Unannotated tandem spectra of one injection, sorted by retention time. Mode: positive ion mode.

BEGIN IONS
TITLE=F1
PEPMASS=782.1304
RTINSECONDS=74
144.080 999
145.083 121
159.062 22
161.106 248
162.110 56
622.029 219
623.032 36
END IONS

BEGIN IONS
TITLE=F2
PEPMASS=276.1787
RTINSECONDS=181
118.066 56
129.068 103
130.065 50
156.079 414
157.082 73
159.090 189
168.081 174
170.058 57
183.090 63
184.075 999
185.078 126
185.103 35
194.061 73
198.051 40
202.084 615
203.085 97
212.069 100
240.063 54
END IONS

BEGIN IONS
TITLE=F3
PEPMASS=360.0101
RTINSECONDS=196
129.071 131
146.057 88
155.070 43
156.079 999
157.082 190
158.095 49
168.081 102
183.090 205
194.057 58
229.098 153
230.096 46
285.125 159
END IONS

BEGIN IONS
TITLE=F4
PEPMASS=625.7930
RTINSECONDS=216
145.049 58
475.993 40
477.989 46
535.761 287
536.262 158
536.764 57
540.007 100
541.007 109
558.015 39
559.020 41
592.385 67
616.789 458
617.289 340
617.791 113
618.295 39
622.029 551
623.032 999
624.035 192
END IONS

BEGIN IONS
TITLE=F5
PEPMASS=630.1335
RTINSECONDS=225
85.028 110
303.049 504
304.052 80
324.021 80
325.030 112
331.099 332
377.016 82
379.031 95
395.026 80
535.759 124
536.262 294
536.764 498
537.262 167
592.383 214
617.290 181
617.789 999
618.291 451
618.795 155
END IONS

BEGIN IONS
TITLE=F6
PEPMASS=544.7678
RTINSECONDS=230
97.030 26
115.040 24
127.038 31
128.070 90
145.051 58
163.058 33
171.114 22
290.182 34
325.107 22
430.333 157
431.336 74
457.200 34
479.135 23
535.762 999
536.262 714
536.760 192
537.266 57
END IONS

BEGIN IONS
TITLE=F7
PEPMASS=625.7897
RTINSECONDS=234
393.971 28
415.975 30
455.988 31
456.992 29
475.995 32
477.988 53
478.991 39
540.005 95
541.010 101
542.010 32
558.013 38
559.016 29
622.028 571
623.033 999
624.033 169
END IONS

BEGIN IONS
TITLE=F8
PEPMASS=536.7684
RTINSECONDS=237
112.075 74
133.101 26
157.098 26
163.061 29
412.322 74
413.318 50
414.339 29
457.189 50
526.756 999
527.258 490
527.761 339
528.263 201
528.746 41
END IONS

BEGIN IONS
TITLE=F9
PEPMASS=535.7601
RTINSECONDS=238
112.075 121
163.041 55
243.100 118
377.086 90
414.335 110
526.757 356
527.257 210
527.760 999
528.267 539
528.766 324
529.273 98
END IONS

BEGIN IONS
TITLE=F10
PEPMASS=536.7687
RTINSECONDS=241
112.075 82
145.048 30
414.336 120
415.338 39
461.744 20
527.763 999
528.265 630
528.766 209
529.267 49
END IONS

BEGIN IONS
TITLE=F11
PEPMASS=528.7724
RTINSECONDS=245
122.057 49
145.098 58
161.133 50
416.353 50
448.342 49
457.203 58
462.746 53
519.760 140
520.770 64
527.246 53
528.771 999
END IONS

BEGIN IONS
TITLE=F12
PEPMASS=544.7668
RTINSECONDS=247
85.029 37
127.039 46
145.048 66
161.132 99
255.209 67
273.220 56
430.331 138
448.342 111
449.345 44
457.205 513
457.707 260
458.208 94
512.240 41
535.761 999
536.263 554
536.764 223
537.266 48
544.763 65
END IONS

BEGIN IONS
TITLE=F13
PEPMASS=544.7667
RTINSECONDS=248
85.028 83
115.037 66
145.046 110
161.130 134
255.212 91
273.227 73
430.335 183
431.334 73
435.273 112
448.342 123
457.206 417
457.706 215
458.212 95
469.739 52
535.762 999
536.260 588
536.765 209
544.773 66
END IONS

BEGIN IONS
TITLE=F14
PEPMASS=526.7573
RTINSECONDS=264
145.045 76
164.103 57
412.318 188
414.331 68
526.755 999
END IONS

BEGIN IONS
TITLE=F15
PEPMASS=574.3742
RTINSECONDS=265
164.107 28
255.207 18
572.030 26
574.375 999
END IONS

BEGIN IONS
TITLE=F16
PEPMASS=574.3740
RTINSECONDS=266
253.191 54
574.372 999
END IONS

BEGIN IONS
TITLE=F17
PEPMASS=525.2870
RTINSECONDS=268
85.029 186
97.028 152
97.066 165
115.037 226
127.038 288
145.049 244
157.100 339
163.059 155
253.193 330
396.328 180
414.337 816
415.343 339
456.199 593
456.699 135
461.741 202
518.759 999
519.257 541
519.761 214
END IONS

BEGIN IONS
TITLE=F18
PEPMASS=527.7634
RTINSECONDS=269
127.039 55
140.104 37
145.047 47
147.114 36
253.198 58
414.337 89
415.342 47
456.200 112
456.700 51
457.196 42
461.750 40
518.759 53
519.257 78
519.758 49
527.764 999
END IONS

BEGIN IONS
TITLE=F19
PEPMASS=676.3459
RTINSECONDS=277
86.098 53
120.080 97
121.083 22
135.046 38
145.027 26
163.038 999
164.041 53
225.121 53
243.129 27
281.119 24
493.231 43
493.726 25
499.126 22
529.625 23
539.634 22
637.995 35
676.342 181
END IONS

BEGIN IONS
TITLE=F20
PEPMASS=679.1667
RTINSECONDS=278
86.098 41
120.060 25
120.080 108
163.038 999
164.043 130
225.122 42
237.133 48
243.131 25
493.233 37
529.639 26
557.980 26
573.644 29
574.375 38
676.006 195
676.343 282
676.677 160
677.016 102
677.345 48
END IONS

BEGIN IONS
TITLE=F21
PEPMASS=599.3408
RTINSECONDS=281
86.098 130
113.069 35
163.040 48
225.123 157
237.134 97
243.134 115
254.159 39
255.108 51
322.224 37
329.160 34
350.214 54
413.221 87
413.727 50
421.734 98
422.232 69
476.219 49
589.310 64
599.341 999
END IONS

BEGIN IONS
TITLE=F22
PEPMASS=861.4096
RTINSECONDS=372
261.220 15
353.270 16
439.189 72
439.684 34
440.195 21
699.360 16
861.410 999
END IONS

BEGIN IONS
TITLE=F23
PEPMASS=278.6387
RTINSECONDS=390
104.107 531
112.992 239
118.920 150
125.001 239
131.001 264
136.928 355
154.941 259
162.946 379
172.953 327
180.957 277
181.024 97
184.071 999
190.965 121
196.955 106
198.965 199
216.977 282
240.098 106
246.988 110
END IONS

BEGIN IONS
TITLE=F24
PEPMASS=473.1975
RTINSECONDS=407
95.087 81
107.086 49
136.931 68
137.133 45
155.011 60
228.975 79
263.236 45
306.277 326
337.205 60
337.273 999
455.182 55
473.200 143
END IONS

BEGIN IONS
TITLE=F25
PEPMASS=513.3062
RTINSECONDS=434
95.087 41
98.985 72
109.103 32
123.116 20
135.117 22
155.009 106
173.020 61
184.072 78
247.056 29
263.234 32
265.250 45
337.279 20
339.289 999
340.291 190
341.293 23
END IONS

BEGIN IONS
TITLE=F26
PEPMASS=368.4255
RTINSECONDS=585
324.324 409
325.326 60
368.426 999
END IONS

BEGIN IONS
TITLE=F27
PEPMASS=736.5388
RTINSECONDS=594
482.308 8
736.534 999
END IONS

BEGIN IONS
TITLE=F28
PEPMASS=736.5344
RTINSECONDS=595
184.072 7
320.261 6
482.306 8
736.534 999
END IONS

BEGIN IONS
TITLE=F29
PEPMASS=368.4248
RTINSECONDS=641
324.326 225
325.326 46
368.424 999
END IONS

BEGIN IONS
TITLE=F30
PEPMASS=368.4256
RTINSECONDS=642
324.325 224
325.326 56
368.425 999
END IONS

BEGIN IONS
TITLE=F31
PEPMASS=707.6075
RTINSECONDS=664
203.056 7
578.522 5
705.591 18
707.607 999
END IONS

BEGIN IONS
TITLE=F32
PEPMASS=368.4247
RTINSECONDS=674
324.324 223
325.329 91
368.424 999
END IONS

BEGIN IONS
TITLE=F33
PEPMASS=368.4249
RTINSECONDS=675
324.325 272
325.329 50
368.425 999
END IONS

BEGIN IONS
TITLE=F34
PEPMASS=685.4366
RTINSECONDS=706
685.437 999
END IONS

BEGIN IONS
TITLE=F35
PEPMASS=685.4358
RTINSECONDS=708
685.436 999
END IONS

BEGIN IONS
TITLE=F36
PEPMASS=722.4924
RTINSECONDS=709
148.997 112
495.269 72
496.269 36
551.327 85
552.333 24
575.504 21
595.472 52
597.482 35
599.494 22
607.387 84
608.396 46
663.450 59
664.459 38
685.437 999
686.440 222
END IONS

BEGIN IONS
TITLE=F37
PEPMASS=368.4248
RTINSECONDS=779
60.084 17
87.977 6
173.987 11
195.971 7
216.000 6
324.326 260
325.327 51
368.425 999
END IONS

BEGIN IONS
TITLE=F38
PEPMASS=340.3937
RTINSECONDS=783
296.295 107
297.297 44
340.396 999
END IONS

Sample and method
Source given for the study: food metagenome
MS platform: maXis
Extract: ethanol-water
Material: food
Method: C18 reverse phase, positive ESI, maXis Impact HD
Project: GFOP - Food - Plate1-26;28
Tags: Food, Global FoodOmics, GFOP, Beverage
